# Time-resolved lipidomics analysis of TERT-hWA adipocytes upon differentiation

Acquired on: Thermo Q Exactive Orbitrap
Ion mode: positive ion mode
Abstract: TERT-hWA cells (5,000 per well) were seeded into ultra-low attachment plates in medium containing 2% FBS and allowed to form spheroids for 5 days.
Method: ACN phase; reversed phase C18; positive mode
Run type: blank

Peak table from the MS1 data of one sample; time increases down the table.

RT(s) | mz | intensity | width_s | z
813 | 624.642 | 5.1e4 | 21 | -
815 | 612.557 | 1.1e5 | 13 | -
815 | 468.891 | 4.9e4 | 259 | -
815 | 299.258 | 4.2e4 | 59 | -
815 | 476.906 | 4.0e4 | 257 | -
815 | 342.301 | 3.5e4 | 85 | -
821 | 529.463 | 7.0e4 | 11 | -
821 | 276.217 | 4.5e4 | 209 | -
821 | 502.520 | 3.7e4 | 13 | -
823 | 300.114 | 3.5e4 | 24 | -
826 | 591.497 | 1.1e5 | 16 | -
826 | 776.807 | 4.6e4 | 32 | -
826 | 309.284 | 4.1e4 | 38 | -
826 | 326.254 | 4.0e4 | 134 | -
826 | 702.413 | 3.8e4 | 19 | -
826 | 338.269 | 3.3e4 | 24 | -
829 | 285.169 | 3.2e4 | 32 | -
831 | 310.201 | 3.7e4 | 38 | -
834 | 421.889 | 4.4e4 | 72 | -
834 | 384.348 | 4.0e4 | 46 | -
834 | 742.764 | 3.3e4 | 21 | -
840 | 350.218 | 4.9e4 | 201 | -
842 | 320.244 | 4.2e4 | 171 | -
842 | 336.239 | 3.5e4 | 16 | -
845 | 797.628 | 8.0e4 | 27 | 1
845 | 792.672 | 7.1e4 | 21 | -
845 | 286.274 | 4.6e4 | 230 | -
845 | 319.285 | 3.9e4 | 104 | -
848 | 375.215 | 4.1e4 | 40 | -
848 | 415.186 | 3.5e4 | 16 | -
850 | 260.194 | 4.3e4 | 126 | -
850 | 285.243 | 3.6e4 | 40 | -
853 | 455.314 | 4.1e4 | 187 | -
853 | 279.180 | 3.6e4 | 45 | -
853 | 271.227 | 3.3e4 | 21 | -
855 | 381.341 | 4.0e4 | 83 | -
855 | 283.176 | 3.8e4 | 80 | -
858 | 462.147 | 6.9e4 | 358 | -
858 | 276.181 | 4.4e4 | 51 | -
858 | 383.169 | 3.7e4 | 171 | -
861 | 582.863 | 3.3e4 | 16 | -
863 | 489.877 | 4.1e4 | 227 | -
863 | 674.776 | 3.7e4 | 144 | -
863 | 698.793 | 3.6e4 | 27 | -
863 | 625.850 | 3.5e4 | 27 | -
866 | 330.170 | 4.5e4 | 40 | -
869 | 373.140 | 4.0e4 | 59 | -
869 | 296.244 | 3.6e4 | 29 | -
869 | 342.301 | 3.5e4 | 13 | -
869 | 406.330 | 3.5e4 | 48 | -
871 | 702.414 | 5.8e4 | 45 | -
871 | 273.139 | 3.6e4 | 67 | -
874 | 375.215 | 4.1e4 | 13 | -
874 | 274.172 | 3.9e4 | 48 | -
874 | 429.320 | 3.6e4 | 37 | -
877 | 297.169 | 4.1e4 | 107 | -
877 | 341.195 | 3.5e4 | 24 | -
877 | 295.943 | 3.4e4 | 13 | -
879 | 390.249 | 3.1e4 | 19 | -
882 | 672.779 | 4.0e4 | 72 | -
882 | 470.247 | 3.7e4 | 38 | -
885 | 326.254 | 3.7e4 | 24 | -
887 | 421.889 | 4.2e4 | 59 | -
890 | 672.527 | 4.5e4 | 40 | -
890 | 322.296 | 4.4e4 | 21 | -
890 | 327.382 | 4.1e4 | 88 | -
890 | 336.239 | 3.8e4 | 43 | -
893 | 310.201 | 3.9e4 | 54 | -
895 | 319.285 | 4.3e4 | 29 | -
895 | 271.189 | 4.0e4 | 171 | -
898 | 954.757 | 4.5e4 | 112 | -
898 | 628.194 | 3.8e4 | 35 | -
898 | 406.330 | 3.7e4 | 43 | -
901 | 800.306 | 8.9e4 | 13 | -
901 | 640.589 | 5.4e4 | 27 | -
901 | 289.141 | 3.6e4 | 24 | -
904 | 645.544 | 1.1e5 | 35 | -
904 | 400.903 | 5.5e4 | 884 | -
904 | 309.284 | 4.5e4 | 110 | -
904 | 601.473 | 4.4e4 | 13 | -
904 | 258.207 | 3.7e4 | 59 | -
904 | 674.776 | 3.6e4 | 16 | -
906 | 631.555 | 5.1e4 | 16 | -
906 | 479.394 | 4.0e4 | 72 | -
909 | 694.720 | 6.0e4 | 22 | -
912 | 619.528 | 1.3e5 | 16 | -
912 | 563.822 | 4.7e4 | 123 | -
912 | 277.178 | 4.3e4 | 83 | -
912 | 305.252 | 4.2e4 | 48 | -
912 | 279.180 | 3.5e4 | 32 | -
912 | 312.253 | 3.3e4 | 32 | -
917 | 286.274 | 3.9e4 | 21 | -
917 | 555.178 | 3.9e4 | 19 | -
917 | 415.186 | 3.8e4 | 51 | -
917 | 390.249 | 3.7e4 | 21 | -
920 | 276.217 | 5.2e4 | 107 | -
920 | 353.158 | 4.0e4 | 30 | -
920 | 539.543 | 3.7e4 | 24 | -
922 | 954.757 | 4.5e4 | 43 | -
922 | 351.178 | 3.7e4 | 24 | -
